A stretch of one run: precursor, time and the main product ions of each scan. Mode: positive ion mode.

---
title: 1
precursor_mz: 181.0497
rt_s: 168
ions:
  125.061: 999
  138.097: 537
  153.049: 666
  157.983: 722
  159.964: 777
  171.056: 889

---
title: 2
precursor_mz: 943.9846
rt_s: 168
ions:
  239.131: 137
  280.152: 78
  287.122: 122
  332.118: 83
  343.107: 60
  347.056: 87
  370.033: 63
  378.177: 100
  389.132: 137
  391.199: 70
  454.092: 80
  456.193: 63
  506.144: 67
  509.210: 72
  544.020: 48
  549.942: 48
  557.134: 115
  563.164: 73
  575.215: 92
  614.158: 48
  616.155: 77
  621.185: 83
  641.027: 47
  649.150: 50
  685.197: 63
  687.208: 40
  689.051: 68
  717.372: 67
  723.169: 78
  746.417: 67
  829.351: 48
  847.327: 45
  850.263: 47
  902.003: 53
  939.490: 58
  943.990: 999

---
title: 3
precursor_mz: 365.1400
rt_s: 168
ions:
  116.073: 292
  125.054: 152
  162.094: 140
  166.087: 206
  167.061: 203
  219.148: 216
  224.087: 111
  233.090: 200
  247.148: 390
  248.154: 86
  250.311: 44
  261.097: 184
  267.228: 203
  322.218: 317
  329.187: 114
  334.138: 235
  335.230: 178
  340.198: 174
  344.208: 86
  345.120: 168
  347.196: 143
  349.804: 54
  363.177: 152
  363.219: 212
  365.136: 999

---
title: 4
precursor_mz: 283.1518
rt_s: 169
ions:
  86.096: 421
  95.083: 520
  123.043: 818
  143.106: 273
  153.128: 396
  157.120: 752
  164.073: 463
  165.086: 322
  171.142: 562
  181.041: 248
  183.095: 999
  189.154: 256
  195.130: 587
  197.045: 281
  202.106: 479
  207.104: 404
  213.182: 421
  220.032: 454
  225.222: 404
  226.112: 396
  242.139: 562
  243.230: 859
  254.086: 264
  263.130: 289
  265.254: 520
  266.143: 338
  266.254: 471
  267.224: 149
  281.136: 314

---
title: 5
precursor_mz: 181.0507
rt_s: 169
ions:
  159.971: 201
  181.050: 999

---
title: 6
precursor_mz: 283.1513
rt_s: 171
ions:
  95.086: 572
  123.036: 222
  141.161: 185
  149.135: 475
  160.029: 169
  163.147: 258
  171.140: 68
  172.981: 153
  185.035: 165
  207.088: 177
  209.189: 169
  218.189: 197
  219.127: 153
  221.214: 149
  237.203: 133
  243.230: 250
  245.222: 290
  251.122: 137
  263.237: 201
  264.244: 242
  265.145: 254
  283.151: 999

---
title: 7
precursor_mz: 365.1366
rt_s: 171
ions:
  116.073: 135
  120.069: 171
  125.102: 130
  153.047: 88
  160.090: 101
  167.075: 174
  188.072: 202
  195.065: 143
  201.130: 119
  212.138: 153
  213.010: 119
  233.044: 130
  243.099: 150
  259.082: 104
  290.085: 156
  297.165: 67
  319.092: 161
  319.147: 78
  329.183: 158
  340.213: 60
  341.200: 166
  345.129: 158
  349.201: 161
  363.165: 42
  363.214: 104
  365.139: 999

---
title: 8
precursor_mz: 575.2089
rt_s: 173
ions:
  139.082: 160
  197.014: 156
  201.123: 105
  231.115: 99
  239.058: 103
  247.104: 134
  257.086: 191
  267.153: 112
  288.953: 92
  320.114: 88
  342.173: 108
  348.258: 103
  349.118: 125
  381.920: 68
  385.115: 119
  395.254: 101
  397.029: 101
  401.115: 90
  450.256: 81
  475.251: 105
  486.141: 79
  487.105: 119
  528.171: 110
  572.221: 83
  573.001: 83
  573.039: 90
  575.217: 999

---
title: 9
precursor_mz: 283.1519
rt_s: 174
ions:
  87.101: 676
  91.053: 795
  109.099: 891
  123.040: 623
  139.114: 849
  151.145: 526
  161.130: 505
  167.104: 376
  171.113: 784
  179.150: 999
  183.096: 655
  193.124: 569
  219.210: 515
  225.261: 515
  228.130: 483
  228.987: 569
  254.220: 623
  255.961: 462
  261.242: 472
  265.138: 258
  277.098: 118
  281.143: 676

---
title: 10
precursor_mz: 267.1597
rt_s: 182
ions:
  94.065: 121
  107.083: 154
  113.962: 90
  174.065: 150
  185.114: 83
  188.113: 161
  193.160: 121
  203.074: 128
  209.092: 59
  209.110: 107
  243.061: 104
  249.119: 130
  249.182: 126
  250.209: 123
  267.162: 999

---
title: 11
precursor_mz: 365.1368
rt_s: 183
ions:
  121.081: 166
  147.114: 238
  167.066: 125
  197.130: 91
  244.011: 147
  307.034: 67
  317.203: 235
  322.209: 69
  324.202: 139
  326.002: 158
  326.211: 144
  334.039: 120
  347.195: 112
  349.175: 91
  363.177: 107
  363.230: 125
  365.133: 999

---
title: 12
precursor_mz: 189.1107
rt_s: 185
ions:
  83.080: 248
  99.924: 44
  125.097: 265
  171.099: 327
  189.114: 999

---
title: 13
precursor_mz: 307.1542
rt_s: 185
ions:
  113.059: 710
  143.105: 447
  177.088: 736
  179.071: 749
  209.154: 526
  211.080: 828
  213.114: 999
  249.159: 828
  273.226: 184
  305.258: 552

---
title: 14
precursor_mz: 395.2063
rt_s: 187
ions:
  164.062: 70
  164.930: 94
  177.115: 134
  183.100: 75
  191.034: 143
  203.107: 119
  221.100: 119
  245.069: 83
  274.874: 102
  287.053: 85
  314.161: 60
  333.131: 72
  333.203: 107
  335.143: 136
  337.212: 111
  352.185: 75
  360.119: 87
  370.144: 60
  377.175: 79
  393.138: 55
  393.194: 239
  393.284: 79
  395.211: 999

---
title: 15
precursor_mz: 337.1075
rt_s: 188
ions:
  102.006: 611
  149.093: 635
  179.072: 811
  249.035: 552
  253.146: 752
  261.170: 752
  275.127: 447
  279.180: 764
  285.951: 270
  300.076: 541
  318.170: 999
  320.034: 788
  335.146: 882

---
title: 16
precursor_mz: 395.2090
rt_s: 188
ions:
  133.084: 87
  167.071: 107
  174.134: 90
  209.110: 90
  211.092: 97
  245.061: 145
  250.117: 135
  262.089: 70
  265.138: 92
  289.116: 145
  289.165: 70
  303.184: 110
  311.183: 162
  331.178: 100
  333.161: 140
  359.146: 140
  376.189: 37
  377.197: 70
  379.166: 135
  393.300: 75
  395.205: 999

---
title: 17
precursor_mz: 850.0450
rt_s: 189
ions:
  215.970: 45
  225.928: 52
  228.904: 31
  245.941: 55
  256.013: 38
  294.043: 33
  295.112: 34
  295.208: 34
  297.148: 62
  309.168: 34
  309.974: 37
  319.927: 38
  328.967: 30
  341.178: 41
  345.963: 36
  353.967: 38
  368.990: 41
  373.000: 35
  409.954: 32
  431.156: 46
  431.955: 83
  451.942: 34
  452.935: 37
  471.961: 47
  475.231: 42
  497.175: 52
  548.937: 34
  562.124: 32
  563.967: 34
  655.974: 96
  675.987: 119
  720.267: 57
  775.294: 36
  808.007: 999
  809.028: 152
  850.055: 423

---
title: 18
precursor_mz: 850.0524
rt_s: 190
ions:
  178.068: 47
  197.090: 56
  223.936: 51
  226.916: 41
  232.933: 48
  245.931: 53
  247.923: 51
  258.967: 44
  265.010: 49
  271.055: 48
  273.014: 45
  279.172: 47
  296.968: 40
  297.065: 52
  299.934: 112
  337.963: 44
  359.957: 54
  368.993: 40
  388.978: 41
  434.892: 62
  435.138: 40
  448.016: 48
  451.976: 75
  523.961: 74
  563.980: 142
  598.924: 41
  607.406: 52
  655.967: 77
  675.998: 286
  676.999: 44
  789.977: 46
  808.010: 999
  808.997: 171
  809.050: 213
  811.044: 51
  850.052: 627

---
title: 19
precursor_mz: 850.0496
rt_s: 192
ions:
  175.113: 70
  227.918: 44
  228.916: 61
  237.938: 47
  240.139: 51
  247.941: 47
  256.967: 51
  272.936: 44
  274.109: 51
  277.931: 48
  285.058: 63
  290.004: 46
  299.925: 119
  319.938: 99
  328.948: 59
  332.131: 58
  338.035: 48
  345.911: 44
  357.092: 60
  367.228: 66
  381.261: 73
  422.984: 52
  429.955: 63
  431.926: 49
  437.224: 59
  480.014: 49
  497.960: 56
  563.975: 92
  655.992: 83
  656.988: 45
  675.989: 104
  676.984: 70
  807.866: 49
  808.016: 999
  809.016: 237
  850.047: 376

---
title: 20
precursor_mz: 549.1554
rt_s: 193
ions:
  119.951: 36
  120.083: 76
  174.138: 47
  179.057: 57
  181.048: 111
  184.111: 65
  202.968: 74
  205.040: 35
  232.839: 74
  281.182: 60
  287.989: 41
  293.168: 26
  297.133: 65
  299.122: 91
  311.189: 98
  317.943: 45
  321.922: 69
  337.099: 123
  339.229: 50
  349.088: 79
  349.205: 39
  370.257: 40
  389.167: 41
  411.945: 30
  419.106: 50
  453.948: 56
  490.278: 42
  491.102: 28
  506.285: 12
  547.169: 54
  549.163: 999

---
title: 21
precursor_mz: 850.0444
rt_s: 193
ions:
  156.091: 48
  161.033: 45
  197.080: 48
  231.100: 46
  232.926: 41
  257.940: 41
  265.977: 62
  267.994: 45
  269.917: 56
  281.183: 46
  297.933: 73
  298.919: 36
  327.081: 64
  359.956: 95
  391.967: 45
  431.937: 56
  459.951: 34
  497.181: 44
  504.022: 38
  523.926: 45
  549.149: 51
  550.170: 41
  568.493: 38
  578.184: 50
  599.189: 47
  607.115: 40
  624.278: 56
  637.113: 41
  655.974: 45
  675.982: 130
  676.997: 35
  695.998: 54
  807.997: 999
  809.006: 208
  847.525: 47
  850.041: 587

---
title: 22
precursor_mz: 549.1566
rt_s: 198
ions:
  115.963: 139
  164.037: 122
  173.130: 172
  177.019: 118
  192.048: 94
  211.250: 27
  220.026: 80
  223.059: 126
  224.170: 132
  233.080: 258
  234.082: 99
  277.929: 157
  311.194: 216
  335.102: 97
  337.107: 651
  338.103: 250
  339.174: 78
  344.942: 69
  348.233: 94
  365.138: 73
  386.072: 103
  386.137: 136
  400.228: 59
  427.208: 90
  454.922: 101
  491.175: 124
  506.299: 183
  523.304: 136
  527.004: 145
  545.967: 128
  546.316: 73
  547.181: 82
  549.150: 999

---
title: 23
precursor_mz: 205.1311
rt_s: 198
ions:
  163.024: 118
  205.128: 999

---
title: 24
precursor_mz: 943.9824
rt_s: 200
ions:
  247.086: 686
  249.074: 674
  313.120: 999
  338.105: 614
  385.014: 614
  404.067: 361
  424.097: 445
  435.207: 494
  469.192: 289
  480.477: 914
  491.157: 638
  571.536: 265
  613.790: 373
  615.565: 277
  636.946: 361
  643.380: 770
  662.069: 650
  669.103: 590
  711.134: 337
  750.570: 265
  777.938: 433
  779.242: 433
  788.045: 494
  866.464: 241
  884.175: 445
  884.294: 349

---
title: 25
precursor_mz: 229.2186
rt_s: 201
ions:
  86.076: 310
  131.106: 206
  155.109: 181
  186.108: 269
  192.153: 214
  196.076: 74
  197.074: 247
  210.159: 247
  210.197: 177
  212.135: 129
  222.273: 70
  229.216: 999

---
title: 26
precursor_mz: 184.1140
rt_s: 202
ions:
  128.070: 199
  156.138: 50
  159.970: 245
  161.106: 470
  163.114: 158
  165.088: 169
  167.142: 134
  179.113: 146
  179.957: 193
  184.117: 999

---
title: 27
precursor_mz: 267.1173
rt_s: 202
ions:
  109.065: 492
  209.078: 646
  209.147: 184
  221.143: 922
  231.139: 461
  249.070: 999
  249.152: 568
  251.167: 661
  255.124: 646
  263.083: 538
  265.139: 906

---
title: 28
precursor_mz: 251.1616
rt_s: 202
ions:
  115.068: 169
  123.072: 169
  144.091: 199
  154.982: 152
  169.127: 190
  176.116: 136
  179.142: 127
  203.103: 113
  233.188: 120
  249.215: 160
  251.160: 999

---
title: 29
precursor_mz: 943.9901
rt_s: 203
ions:
  189.058: 125
  285.073: 91
  353.089: 65
  370.137: 91
  374.046: 100
  428.108: 49
  431.141: 88
  508.176: 105
  521.223: 58
  527.245: 34
  533.181: 32
  554.015: 69
  587.274: 47
  657.322: 64
  694.273: 88
  737.211: 61
  758.266: 55
  811.264: 47
  845.312: 26
  847.925: 27
  903.106: 53
  919.493: 17
  922.377: 75
  925.373: 38
  927.786: 43
  943.990: 999

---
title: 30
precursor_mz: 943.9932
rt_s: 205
ions:
  177.108: 61
  229.109: 103
  287.100: 82
  293.170: 106
  298.105: 21
  322.096: 88
  375.038: 48
  375.145: 56
  388.162: 77
  409.274: 58
  443.255: 98
  475.127: 64
  483.203: 77
  507.122: 51
  508.266: 47
  527.029: 90
  541.106: 71
  545.187: 82
  551.040: 51
  559.337: 48
  571.167: 53
  578.881: 37
  592.208: 84
  600.110: 101
  627.196: 63
  741.245: 53
  809.157: 66
  848.954: 75
  864.284: 61
  880.328: 40
  906.174: 98
  910.062: 74
  943.988: 999

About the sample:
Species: Homo sapiens
Mass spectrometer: maXis
Preparation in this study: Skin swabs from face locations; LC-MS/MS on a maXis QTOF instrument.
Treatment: Colgate facial cleanser
Material: facial skin swab
Time: day 14, 24 hours after use
Study: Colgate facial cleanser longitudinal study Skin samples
